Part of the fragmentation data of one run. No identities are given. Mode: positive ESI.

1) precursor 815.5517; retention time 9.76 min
117.090   6
175.132   7
389.246   8
447.285   8
505.324   8
563.368   7
621.415   7
679.453   8
737.486   6
813.546   5
815.552   999

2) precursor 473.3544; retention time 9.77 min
191.102   90
337.098   41
438.367   147
439.377   46
458.338   38
470.410   26
471.350   76
473.353   999

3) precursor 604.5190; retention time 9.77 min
103.984   9
174.061   12
267.129   46
268.136   12
307.188   6
317.167   48
318.172   11
319.150   8
319.185   34
321.163   14
323.192   7
324.201   160
325.205   35
349.196   26
601.337   13
601.428   104
602.436   47
602.505   43
604.520   999

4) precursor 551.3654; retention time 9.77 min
142.937   286
144.933   15
160.947   23
262.251   20
265.138   190
266.142   24
437.261   14
548.390   52
548.436   26
549.407   148
551.365   999

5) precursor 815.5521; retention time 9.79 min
117.090   6
175.132   6
389.246   5
447.287   8
505.331   8
563.372   8
621.412   5
679.449   5
815.552   999

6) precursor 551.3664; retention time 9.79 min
142.938   338
160.947   19
262.250   14
265.137   115
266.144   23
389.248   16
548.396   31
549.406   107
551.365   999

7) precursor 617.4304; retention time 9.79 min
164.920   26
315.152   16
331.146   81
332.151   14
333.164   347
334.168   65
335.175   20
393.969   25
455.985   15
475.985   17
477.984   34
539.997   97
558.010   28
614.737   97
615.075   90
615.413   239
615.743   17
617.432   999

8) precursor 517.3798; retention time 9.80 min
219.099   55
231.095   38
233.112   862
234.116   114
235.127   750
236.131   91
500.425   39
515.305   39
515.363   330
517.380   999

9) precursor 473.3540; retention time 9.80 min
191.101   161
337.103   32
438.366   113
439.370   88
471.338   51
473.354   999

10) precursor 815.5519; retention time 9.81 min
389.246   5
447.287   6
505.330   6
563.370   6
621.410   6
679.451   7
737.489   5
815.552   999

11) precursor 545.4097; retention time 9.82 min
261.143   999
262.146   171
545.410   585

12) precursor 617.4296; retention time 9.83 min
164.919   14
331.148   52
332.151   14
333.163   117
334.168   19
335.179   15
341.202   10
351.953   7
353.963   5
393.967   10
415.970   9
455.984   8
475.993   10
477.983   18
540.001   48
558.009   7
614.058   6
614.408   8
614.449   7
614.477   10
614.739   54
615.072   46
615.414   126
615.735   13
617.432   999

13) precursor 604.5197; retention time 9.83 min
267.129   88
317.169   107
324.200   269
325.204   57
601.436   216
602.446   164
602.505   999
604.517   146

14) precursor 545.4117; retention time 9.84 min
261.143   999
262.146   166
545.411   467

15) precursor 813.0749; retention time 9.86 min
115.075   258
117.090   819
157.104   446
175.132   657
186.123   467
233.171   332
244.164   299
313.194   212
331.208   231
389.246   797
390.252   249
447.288   999
505.328   981
506.331   329
563.370   968
564.369   269
621.412   848
622.417   216
679.452   859
680.459   341
737.488   747
738.495   344
795.529   491
809.519   212
809.848   340
810.190   352
810.520   427
811.504   258

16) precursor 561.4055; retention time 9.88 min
249.108   8
264.270   10
275.122   14
275.159   6
277.138   8
279.154   12
279.233   5
282.274   5
301.177   14
302.179   22
303.195   8
491.367   9
546.458   12
558.413   17
558.448   15
559.335   10
559.389   79
559.508   15
561.406   999

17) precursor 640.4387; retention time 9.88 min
164.922   8
324.200   23
359.179   8
361.200   7
385.205   5
387.208   7
603.427   23
604.434   7
614.731   6
615.074   5
619.412   7
627.893   6
637.448   30
638.089   8
638.469   17
638.699   5
638.745   39
638.910   21
640.438   999

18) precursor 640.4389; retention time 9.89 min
117.091   6
164.921   5
211.096   6
324.201   12
361.196   6
385.197   5
603.431   13
604.430   11
637.388   9
637.443   22
637.490   17
638.065   6
638.402   12
638.455   10
638.508   10
638.740   14
640.439   999

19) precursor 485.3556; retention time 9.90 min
201.087   691
202.091   87
219.099   37
437.258   33
483.422   35
485.355   999

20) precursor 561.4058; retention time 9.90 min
119.085   6
249.108   16
264.270   5
274.145   6
275.121   27
277.138   11
302.176   6
499.374   9
546.465   9
558.414   20
558.480   7
559.388   75
559.461   30
561.406   999

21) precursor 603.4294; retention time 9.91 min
116.992   30
174.062   63
267.130   273
268.137   30
315.155   34
316.157   46
317.168   268
318.173   32
319.181   42
324.200   685
325.206   168
469.321   30
600.065   62
600.403   129
600.453   59
600.738   68
601.435   576
603.429   999

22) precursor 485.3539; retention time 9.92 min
85.029   43
201.086   766
202.091   65
219.098   41
437.262   71
483.430   73
485.355   999

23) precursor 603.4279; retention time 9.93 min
103.984   37
174.060   41
267.130   235
268.135   50
317.168   137
318.171   30
319.180   59
324.200   718
325.205   211
469.325   48
600.062   48
600.397   101
600.731   52
601.082   35
601.432   555
603.428   999

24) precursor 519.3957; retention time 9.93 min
233.112   79
235.128   625
236.133   56
500.425   26
517.378   252
519.395   999

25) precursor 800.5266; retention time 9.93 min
87.043   10
115.075   9
117.091   9
157.121   10
175.130   12
389.238   9
447.288   19
485.355   18
505.328   21
563.367   11
621.410   14
625.412   9
679.470   8
737.496   11
777.524   10
778.021   13
795.532   8
796.532   10
796.818   13
797.159   28
797.506   29
797.826   19
798.192   8
798.444   8
798.508   15
798.560   16
798.597   16
800.527   999

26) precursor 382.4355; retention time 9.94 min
381.123   44
381.229   50
382.363   31
382.438   999

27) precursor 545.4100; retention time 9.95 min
259.127   73
261.143   999
262.146   160
263.123   59
263.157   79
275.160   49
389.298   73
485.355   81
543.393   94
545.411   898

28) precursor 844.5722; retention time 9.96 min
117.091   9
186.122   6
447.288   8
505.328   8
563.368   8
621.405   7
815.552   10
816.057   5
841.571   5
842.575   7
844.571   999

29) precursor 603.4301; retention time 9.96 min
174.062   50
267.130   168
268.137   68
316.157   43
317.168   281
318.169   38
319.185   64
324.200   669
325.203   116
326.209   39
600.063   43
600.423   97
600.731   32
601.302   34
601.433   668
603.428   999

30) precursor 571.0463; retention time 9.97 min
164.920   19
226.952   7
261.142   23
287.159   9
289.171   11
291.150   7
315.152   108
316.155   32
317.174   16
319.184   23
322.868   6
343.213   8
417.326   15
447.288   7
459.334   7
563.369   10
567.449   6
568.381   8
568.408   7
569.306   7
569.414   24
571.045   999

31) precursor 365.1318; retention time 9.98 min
90.977   159
105.034   20
158.961   78
226.950   40
243.091   58
363.210   37
365.132   999

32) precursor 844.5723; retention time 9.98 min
186.122   5
389.244   6
447.287   7
505.326   7
563.370   7
621.410   7
679.452   8
844.572   999

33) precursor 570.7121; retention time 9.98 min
164.917   15
261.144   6
315.153   64
316.156   12
317.166   11
319.182   14
389.250   6
417.329   12
438.277   8
447.288   5
505.332   5
567.442   6
568.454   6
570.712   999

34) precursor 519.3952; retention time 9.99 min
235.128   159
236.129   24
261.144   28
280.257   16
500.420   26
501.422   22
502.436   17
516.363   63
517.277   22
517.321   23
517.377   185
517.443   31
517.484   22
519.396   999

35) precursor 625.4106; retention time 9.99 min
477.983   50
539.997   107
622.021   999
623.024   212
623.457   45
625.412   202

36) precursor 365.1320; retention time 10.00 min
90.977   139
105.036   31
158.963   109
163.075   26
226.951   46
243.099   49
282.304   20
363.163   20
365.132   999

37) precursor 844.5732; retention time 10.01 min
117.091   6
186.123   5
447.287   6
505.328   5
563.371   6
621.408   6
679.452   6
737.494   5
844.572   999

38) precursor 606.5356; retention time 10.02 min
267.132   58
319.183   49
324.200   292
325.205   80
603.430   441
604.430   277
604.521   999
606.534   489

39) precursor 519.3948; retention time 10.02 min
235.128   28
249.108   25
261.140   17
500.417   26
501.423   23
516.368   193
517.375   262
519.395   999

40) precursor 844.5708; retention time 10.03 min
505.330   7
563.369   7
621.406   7
679.451   6
737.493   5
844.571   999

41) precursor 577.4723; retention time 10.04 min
142.938   127
164.919   380
194.080   263
195.087   61
291.154   78
293.205   356
294.210   81
295.221   171
319.184   84
321.236   292
322.238   55
323.252   111
386.374   101
562.416   96
574.409   105
575.418   762
575.454   999
577.472   942

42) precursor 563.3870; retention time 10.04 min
115.074   104
117.091   145
158.962   80
175.130   91
186.121   72
226.948   140
262.248   101
265.139   86
313.196   121
331.203   105
351.222   94
380.241   108
389.246   279
400.256   74
409.263   246
409.763   139
438.283   224
447.286   249
448.296   84
467.303   111
487.319   71
496.322   119
505.330   119
546.454   107
560.398   221
561.404   999
561.477   98
561.525   96

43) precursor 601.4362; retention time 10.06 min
315.152   94
317.168   999
318.172   198
599.421   101
601.436   380

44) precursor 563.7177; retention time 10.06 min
117.090   170
158.964   113
175.132   165
226.947   303
261.139   126
262.147   121
277.137   112
313.197   186
331.208   181
371.236   183
380.243   258
389.247   430
390.250   128
409.264   298
409.762   137
429.283   121
438.280   164
438.785   188
447.286   378
448.290   113
467.310   135
467.802   145
505.322   206
525.350   122
546.460   175
560.423   226
561.030   104
561.400   999

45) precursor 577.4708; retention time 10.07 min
142.937   71
164.919   292
165.053   32
194.079   98
291.154   71
291.191   71
293.205   176
294.208   48
295.221   174
321.236   191
322.241   47
323.251   118
324.254   48
386.373   85
562.419   61
574.407   74
575.311   33
575.418   643
575.453   735
577.472   999

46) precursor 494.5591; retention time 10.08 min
90.977   24
158.964   26
187.034   32
207.133   19
215.101   16
429.325   16
476.419   367
477.423   163
478.419   22
491.397   15
492.409   29
494.559   999

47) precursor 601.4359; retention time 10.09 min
315.152   42
317.168   999
318.172   190
599.419   53
601.435   349

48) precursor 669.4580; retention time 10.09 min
173.152   7
226.949   6
249.104   8
317.171   13
387.213   8
389.230   6
414.296   6
415.260   5
599.454   12
601.429   7
602.450   7
665.907   6
666.197   21
666.452   27
666.521   17
666.698   14
667.441   31
667.495   30
667.656   8
667.760   24
667.926   35
669.459   999

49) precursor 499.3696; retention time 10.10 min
90.977   94
99.041   28
158.961   194
184.885   26
215.101   518
216.106   54
226.949   74
243.134   39
365.132   28
429.321   42
478.430   80
480.466   33
495.568   33
496.409   41
496.445   67
496.570   118
497.311   94
497.413   537
497.565   43
499.369   999

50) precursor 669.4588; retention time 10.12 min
115.112   6
317.169   6
387.208   5
389.220   6
665.946   10
666.199   19
666.446   17
666.514   14
666.693   9
667.438   18
667.481   29
667.756   8
667.926   29
669.458   999

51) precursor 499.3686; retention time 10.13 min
90.975   64
158.964   127
201.087   53
215.102   454
216.107   57
217.118   170
226.949   112
233.113   33
365.137   24
478.423   50
495.556   27
496.395   24
496.442   72
496.568   190
497.316   74
497.411   243
497.568   36
497.814   37
499.368   999

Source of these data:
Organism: Homo sapiens
Mass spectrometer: impact
Clinical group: healthy
Method: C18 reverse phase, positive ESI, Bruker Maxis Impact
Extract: methanol-water (1:1)
Material: feces
Title: SEED Grants - - Fecal
